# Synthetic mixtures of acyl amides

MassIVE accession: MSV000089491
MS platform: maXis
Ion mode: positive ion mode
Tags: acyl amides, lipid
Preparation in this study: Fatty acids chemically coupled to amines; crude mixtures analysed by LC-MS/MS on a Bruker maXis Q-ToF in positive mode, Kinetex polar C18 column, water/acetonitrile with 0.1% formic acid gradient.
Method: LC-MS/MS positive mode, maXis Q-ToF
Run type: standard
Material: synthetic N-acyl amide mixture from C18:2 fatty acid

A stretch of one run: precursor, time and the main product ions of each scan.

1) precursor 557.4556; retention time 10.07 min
- +++ (30-100%): 123.042,557.457
- ++ (10-30%): 113.058,119.087,135.118,137.056,145.101,151.111,157.101,179.070,181.084,187.147,193.080,195.101,197.079,209.081,211.093,221.114,223.094,235.131,237.110,239.089,255.119,277.219,279.227,281.138,311.150,486.390,539.449,554.281,555.290,555.322,555.440
- + (0-10%): 81.074,147.119,295.147

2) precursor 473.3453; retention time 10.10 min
- +++ (30-100%): 473.345
- + (0-10%): 95.085,123.040,137.059,181.081,197.076,209.078,223.089,239.084,255.120,271.118,309.132,429.333,471.330

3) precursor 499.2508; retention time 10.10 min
- +++ (30-100%): 123.041,165.053,181.083,195.099,197.078,209.079,237.107,253.105,267.118,497.260,497.385
- ++ (10-30%): 121.063,124.053,137.057,144.080,163.070,179.068,194.090,205.080,221.119,223.096,239.089,239.121,251.086,251.127,255.122,265.104,271.113,293.133,293.171,295.149,325.158,341.154,369.189,441.213,499.248

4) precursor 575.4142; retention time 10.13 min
- +++ (30-100%): 575.413
- + (0-10%): 123.041,137.056,163.071,177.090,181.081,193.082,195.099,197.076,211.095,251.133,255.124,257.151,292.129,295.153,313.165,325.167,339.141,455.250,459.384,515.430,519.271,572.471,573.308,573.407,573.487

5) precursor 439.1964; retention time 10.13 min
- +++ (30-100%): 121.063,123.041,144.081,163.071,179.103,193.084,209.080,237.110,251.128,309.135,437.198
- ++ (10-30%): 132.988,137.058,164.080,177.088,179.069,195.100,197.081,207.097,221.115,223.095,235.127,251.088,253.103,265.105,267.124,293.130,295.152,305.210,307.154,311.152,323.148,381.183,437.255

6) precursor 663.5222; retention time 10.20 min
- +++ (30-100%): 334.311,351.337,365.318,401.294,627.546
- ++ (10-30%): 259.206,330.280,335.315,347.307,348.291,352.342,364.324,366.320,384.267,609.536,628.550
- + (0-10%): 88.112,175.146,241.196,242.211,253.231,277.217,331.281,332.295,346.311,349.294,349.324,353.345,385.270,386.265,402.295,403.292,515.456,610.541,629.553,661.446

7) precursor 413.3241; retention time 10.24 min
- +++ (30-100%): 413.325
- + (0-10%): 121.063,123.040,144.079,181.086,193.079,197.080,209.079,223.093,235.098,251.123,255.124,267.112,269.140,283.114,411.205,411.233,411.311

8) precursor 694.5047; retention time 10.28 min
- +++ (30-100%): 414.263,415.265,416.279,694.497
- ++ (10-30%): 121.065,138.092,317.209,395.327,396.252
- + (0-10%): 88.113,122.067,123.045,147.117,152.104,161.133,170.116,177.091,179.067,197.081,240.197,241.195,242.214,259.208,266.249,267.120,277.218,290.178,293.133,316.228,346.309,351.180,364.321,397.254,417.281,691.411,691.464

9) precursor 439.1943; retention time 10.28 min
- +++ (30-100%): 144.079
- ++ (10-30%): 121.066,123.042,137.057,139.074,145.083,164.076,165.053,177.091,179.065,179.102,181.082,193.085,197.083,209.080,235.137,237.108,249.111,251.132,253.145,265.103,267.120,295.148,323.149,377.192,379.209,437.234
- + (0-10%): 181.048,219.137,251.085,269.137,279.124,311.147,335.145,353.157,439.194

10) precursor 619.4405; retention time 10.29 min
- +++ (30-100%): 619.441
- + (0-10%): 122.030,123.040,165.093,179.068,181.083,191.067,193.084,195.100,209.079,209.117,223.094,237.108,263.162,267.119,275.124,291.192,323.146,329.162,336.324,337.327,338.333,341.163,351.141,353.354,354.359,355.371,477.997,487.412,540.003,558.022,616.528,617.324,617.430,617.479,617.601

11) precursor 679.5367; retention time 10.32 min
- +++ (30-100%): 679.538
- + (0-10%): 123.043,137.057,181.085,211.094,259.206,264.191,295.152,323.149,371.304,372.289,373.295,400.284,402.301,404.312,417.308,418.310,661.526,677.400,677.481

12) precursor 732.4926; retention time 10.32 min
- +++ (30-100%): 416.277,696.517
- ++ (10-30%): 384.253,417.281,434.288,697.520,732.492
- + (0-10%): 120.065,123.042,161.132,175.147,181.083,193.086,197.076,209.081,237.111,255.121,259.206,267.122,276.235,362.269,369.188,378.203,378.263,394.293,395.302,402.263,413.237,418.284,664.489,669.600,698.523,729.513,729.564,729.624,730.593
